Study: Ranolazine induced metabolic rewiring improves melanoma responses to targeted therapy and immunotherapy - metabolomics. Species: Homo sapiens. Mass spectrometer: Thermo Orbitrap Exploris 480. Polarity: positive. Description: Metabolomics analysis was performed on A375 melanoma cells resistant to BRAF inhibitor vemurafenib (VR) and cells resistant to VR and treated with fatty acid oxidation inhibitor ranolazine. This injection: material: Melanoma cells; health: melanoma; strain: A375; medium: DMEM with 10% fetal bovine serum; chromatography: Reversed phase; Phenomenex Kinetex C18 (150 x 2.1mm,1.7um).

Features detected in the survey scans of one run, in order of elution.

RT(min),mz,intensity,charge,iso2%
1.83,357.236,6.6e4,-,-
1.83,171.065,5.2e4,-,-
1.83,159.102,5.2e4,-,-
1.83,193.143,2.7e5,-,-
1.83,633.419,2.4e5,2,-
1.83,239.175,1.6e5,-,-
1.83,231.123,1.5e5,-,-
1.83,189.148,1.2e5,-,-
1.83,297.131,1.2e5,-,-
1.83,437.275,1.2e5,-,-
1.83,160.170,1.2e5,-,-
1.83,185.081,1.1e5,-,-
1.83,379.249,1.0e5,-,-
1.83,481.400,8.4e4,-,-
1.83,419.264,7.6e4,-,-
1.83,358.244,7.4e4,-,-
1.83,156.110,4.7e4,-,-
1.83,381.727,4.6e4,-,-
1.83,129.018,4.4e4,-,-
1.84,171.138,2.0e5,-,-
1.84,211.130,9.4e4,-,-
1.84,401.262,7.9e4,-,-
1.84,198.128,7.6e4,-,-
1.84,117.091,6.3e4,-,-
1.84,153.127,5.1e4,-,-
1.84,158.118,7.0e5,-,-
1.84,361.222,5.9e5,-,-
1.84,170.118,4.0e5,-,-
1.84,309.131,3.4e5,1,-
1.84,149.023,2.4e5,-,-
1.84,210.110,2.4e5,-,-
1.84,180.099,2.1e5,-,-
1.84,188.128,2.0e5,-,-
1.84,273.097,1.7e5,-,-
1.84,213.109,1.1e5,-,-
1.84,159.084,1.0e5,-,-
1.84,239.089,9.4e4,-,-
1.84,239.125,8.2e4,-,-
1.84,112.519,7.3e4,-,-
1.84,118.032,6.3e4,-,-
1.84,445.288,5.8e4,-,-
1.84,403.250,5.5e4,-,-
1.84,152.107,5.3e4,-,-
1.84,251.089,4.7e4,-,-
1.84,213.142,6.9e5,1,-
1.84,448.291,3.1e5,1,-
1.84,171.099,2.6e5,-,-
1.84,113.096,2.2e5,-,-
1.84,281.095,1.7e5,-,-
1.84,304.175,1.4e5,-,-
1.84,182.190,1.3e5,-,-
1.84,223.094,1.2e5,-,-
1.84,211.169,1.2e5,-,-
1.84,213.076,1.2e5,-,-
1.84,199.097,8.9e4,-,-
1.84,283.152,8.8e4,-,-
1.84,331.139,8.4e4,-,-
1.84,269.172,7.6e4,-,-
1.84,139.003,6.6e4,-,-
1.84,234.133,6.4e4,-,-
1.84,149.117,6.2e4,-,-
1.84,225.196,6.2e4,-,-
1.85,363.238,5.1e5,1,-
1.85,218.211,4.8e5,-,-
1.85,183.102,2.9e5,-,-
1.85,227.408,1.3e5,-,-
1.85,348.202,1.2e5,-,-
1.85,209.078,1.1e5,-,-
1.85,113.528,1.1e5,-,-
1.85,281.136,1.0e5,-,-
1.85,125.060,7.5e4,-,-
1.85,327.217,7.5e4,-,-
1.85,331.175,6.6e4,-,-
1.85,332.207,6.3e4,-,-
1.85,281.175,6.2e4,-,-
1.85,347.204,6.2e4,-,-
1.85,155.993,5.6e4,-,-
1.85,311.110,5.1e4,-,-
1.85,262.165,4.7e4,-,-
1.85,165.983,4.7e4,-,-
1.85,243.195,4.7e4,-,-
1.85,295.115,6.7e5,1,-
1.85,290.160,4.2e5,1,-
1.85,385.220,3.6e5,1,-
1.85,174.185,3.6e5,-,-
1.85,84.081,3.5e5,-,-
1.85,353.157,2.9e5,-,-
1.85,345.227,2.5e5,-,-
1.85,73.065,1.7e5,-,-
1.85,267.120,1.4e5,-,-
1.85,123.117,1.3e5,-,-
1.85,365.194,1.2e5,-,-
1.85,244.096,1.0e5,-,-
1.85,187.096,1.0e5,-,-
1.85,380.264,8.4e4,-,-
1.85,174.957,7.3e4,-,-
1.85,291.196,7.0e4,-,-
1.85,311.089,7.0e4,-,-
1.85,214.180,6.8e4,-,-
1.85,239.164,5.9e4,-,-
